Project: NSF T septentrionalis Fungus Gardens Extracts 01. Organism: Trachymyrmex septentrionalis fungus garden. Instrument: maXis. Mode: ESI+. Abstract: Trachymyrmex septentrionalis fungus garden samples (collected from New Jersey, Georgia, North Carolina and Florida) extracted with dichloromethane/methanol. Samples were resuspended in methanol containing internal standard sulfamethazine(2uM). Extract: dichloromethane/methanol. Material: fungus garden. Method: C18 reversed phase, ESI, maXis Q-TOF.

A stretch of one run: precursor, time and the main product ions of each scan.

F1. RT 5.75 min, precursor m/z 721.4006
5-20%:
181.158, 195.121, 204.149, 208.098, 334.207, 367.796, 397.171, 410.194, 453.297, 463.025, 468.737, 578.223, 619.066, 661.037, 718.443
20-50%:
333.207
>50%:
335.219, 409.170

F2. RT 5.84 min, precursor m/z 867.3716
<5%:
184.085, 221.119, 352.162, 367.104, 438.196, 450.213, 453.223, 473.327, 481.127, 507.335, 512.351, 619.267, 790.055, 807.343
5-20%:
437.191, 454.168, 455.164
>50%:
453.166

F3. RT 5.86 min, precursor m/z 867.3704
5-20%:
203.072, 205.124, 224.918, 347.182, 381.238, 407.213, 415.144, 454.166, 455.165, 500.305, 510.337, 523.205, 619.262, 807.337, 865.511
20-50%:
437.193, 867.361
>50%:
453.170

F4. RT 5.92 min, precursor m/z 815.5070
<5%:
291.196, 295.229, 333.184, 335.222, 486.331, 487.344, 500.291, 501.356, 509.322, 575.116
5-20%:
332.193, 485.326, 508.315
>50%:
331.189, 507.307

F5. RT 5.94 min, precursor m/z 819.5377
5-20%:
263.121, 321.149, 332.188, 333.195, 396.863, 496.318, 511.333, 523.218, 525.316, 732.160, 768.478, 804.954, 806.006
20-50%:
331.186, 508.308, 509.321
>50%:
335.218, 507.306

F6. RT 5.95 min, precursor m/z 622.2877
20-50%:
229.017, 240.172, 245.192, 257.156, 263.015, 275.196, 287.145, 360.054, 378.159, 439.999, 442.237, 485.341, 503.242, 540.004, 559.100, 563.265
>50%:
562.270, 622.285

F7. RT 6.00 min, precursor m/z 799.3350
5-20%:
238.168, 288.979, 297.183, 322.050, 364.678, 430.143, 527.298, 528.839, 560.643, 619.288, 622.244, 680.198, 721.823, 730.313, 738.702
20-50%:
331.186
>50%:
739.312, 799.332

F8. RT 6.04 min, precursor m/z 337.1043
<5%:
189.038, 231.132
5-20%:
171.012, 179.109, 184.831, 195.026, 210.050, 256.266, 290.113, 306.924, 309.065, 319.226
>50%:
337.108

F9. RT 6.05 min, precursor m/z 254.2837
5-20%:
199.217
>50%:
254.284

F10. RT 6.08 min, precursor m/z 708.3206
5-20%:
259.088, 294.206, 317.161, 344.058, 381.141, 393.152, 433.083, 468.249, 592.333, 650.317, 672.240, 705.378
20-50%:
337.103, 528.265, 588.284, 649.299
>50%:
648.298, 708.315

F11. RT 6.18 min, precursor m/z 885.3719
5-20%:
215.108, 248.958, 257.077, 294.081, 301.196, 375.194, 523.146, 563.507, 596.724, 597.116, 621.959, 625.319, 667.094, 697.316, 827.346, 883.386
20-50%:
825.363
>50%:
885.376

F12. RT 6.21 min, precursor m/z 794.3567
5-20%:
275.184, 326.206, 362.038, 393.990, 407.326, 424.245, 459.208, 473.194, 479.276, 555.295, 581.082, 591.293, 674.340, 718.361, 792.522
20-50%:
735.341
>50%:
734.327, 794.364

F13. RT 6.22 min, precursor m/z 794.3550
5-20%:
192.112, 193.057, 207.100, 231.098, 293.214, 326.112, 352.225, 430.125, 455.021, 499.118, 575.996, 614.289, 674.316, 675.309, 735.336, 736.341
>50%:
734.343, 794.358

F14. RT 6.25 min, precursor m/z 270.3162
<5%:
215.143, 229.054
5-20%:
177.039, 212.106, 254.245
>50%:
270.319

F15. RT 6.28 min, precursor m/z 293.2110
<5%:
191.095, 193.063, 204.103, 229.045, 232.119, 249.119
5-20%:
177.129, 190.096, 196.003, 196.095, 197.097, 207.116, 213.171, 222.111, 283.207
>50%:
293.215

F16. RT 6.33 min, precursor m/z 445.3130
5-20%:
187.108, 189.128, 189.160, 215.177, 227.145, 239.201, 242.162, 273.192, 282.104, 283.211, 285.218, 306.157, 367.180, 397.318, 399.311, 421.184, 442.350
>50%:
445.310

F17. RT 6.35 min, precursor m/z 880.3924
5-20%:
279.172, 300.297, 324.197, 333.203, 357.158, 398.268, 430.026, 474.089, 512.210, 515.357, 615.360, 615.707, 694.709, 820.163, 821.361, 822.368
>50%:
820.372, 880.393

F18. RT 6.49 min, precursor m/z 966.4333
5-20%:
215.142, 250.164, 304.201, 329.182, 368.188, 497.314, 500.369, 510.211, 556.705, 689.586, 831.004, 867.358, 906.365, 907.433
20-50%:
494.330, 906.412
>50%:
493.328, 966.427

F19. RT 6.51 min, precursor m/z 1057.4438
5-20%:
219.133, 276.996, 285.246, 405.271, 419.208, 443.016, 911.377, 924.438, 926.438, 999.423, 1011.511
20-50%:
555.721, 569.325, 676.390, 937.419, 994.979, 997.428
>50%:
1057.459

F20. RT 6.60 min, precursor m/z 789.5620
<5%:
179.125, 207.137, 234.043, 235.149, 302.209, 440.273, 497.272, 499.781, 559.252, 585.283
5-20%:
301.215, 319.130, 476.000, 494.335, 495.336
20-50%:
320.225, 493.330
>50%:
319.223

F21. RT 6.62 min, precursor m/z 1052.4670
5-20%:
207.032, 341.143, 412.272, 431.000, 431.279, 563.309, 604.112, 620.323, 652.757, 758.906, 781.712, 841.496, 874.514, 932.428, 992.443, 992.738, 993.436
>50%:
1052.464

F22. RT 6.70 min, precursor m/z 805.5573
<5%:
545.299, 803.515
5-20%:
205.118, 219.138, 248.133, 264.133, 318.212, 333.204, 336.229, 369.194, 471.353, 493.328, 494.333, 495.313, 495.342
20-50%:
317.206, 335.219
>50%:
247.131

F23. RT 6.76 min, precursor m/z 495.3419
<5%:
191.180, 493.250
5-20%:
183.031, 204.178, 229.080, 235.129, 241.151, 247.088, 260.210, 283.077, 287.005, 314.260, 319.221, 332.236, 431.766, 451.338, 493.325
>50%:
495.341

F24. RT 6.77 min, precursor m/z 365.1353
5-20%:
238.248, 243.096, 265.166, 277.096, 285.300, 304.154, 327.927, 363.208
20-50%:
164.985
>50%:
365.135

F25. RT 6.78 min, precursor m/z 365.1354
<5%:
215.104, 243.103, 248.245, 270.113, 284.293, 342.245
5-20%:
195.110, 213.084, 244.106, 263.022, 284.184, 285.300, 335.153, 363.202
>50%:
365.131

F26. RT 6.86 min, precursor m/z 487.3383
5-20%:
187.145, 189.165, 272.875, 290.934, 292.166, 311.257, 332.228, 346.965, 347.270, 423.317
20-50%:
213.164, 371.258, 372.269, 395.333, 405.313, 424.336
>50%:
441.334, 442.333

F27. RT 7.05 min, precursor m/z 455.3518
20-50%:
175.139, 177.160, 187.150, 190.129, 194.933, 200.110, 208.182, 215.177, 217.164, 217.199, 238.144, 267.203, 279.222, 282.177, 382.656, 439.358
>50%:
189.161, 455.347

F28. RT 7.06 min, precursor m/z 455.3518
20-50%:
191.179, 235.169, 235.203, 243.175, 261.160, 296.248, 311.197, 403.292, 411.294, 440.337
>50%:
187.147, 189.162, 201.163, 203.180, 329.257, 437.338, 438.342, 455.347

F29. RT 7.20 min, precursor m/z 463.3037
<5%:
178.095, 187.219, 199.093, 201.126, 219.149, 252.180, 276.270, 293.143, 301.173, 337.159, 369.240, 377.184, 403.079, 405.223, 407.307, 423.249, 424.281
>50%:
463.301

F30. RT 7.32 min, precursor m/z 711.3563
5-20%:
225.120, 226.215, 241.111, 275.124, 296.155, 322.243, 381.002, 422.699, 424.965, 573.499, 651.320, 708.384
20-50%:
239.125, 295.151, 415.197, 591.403
>50%:
217.127, 711.356
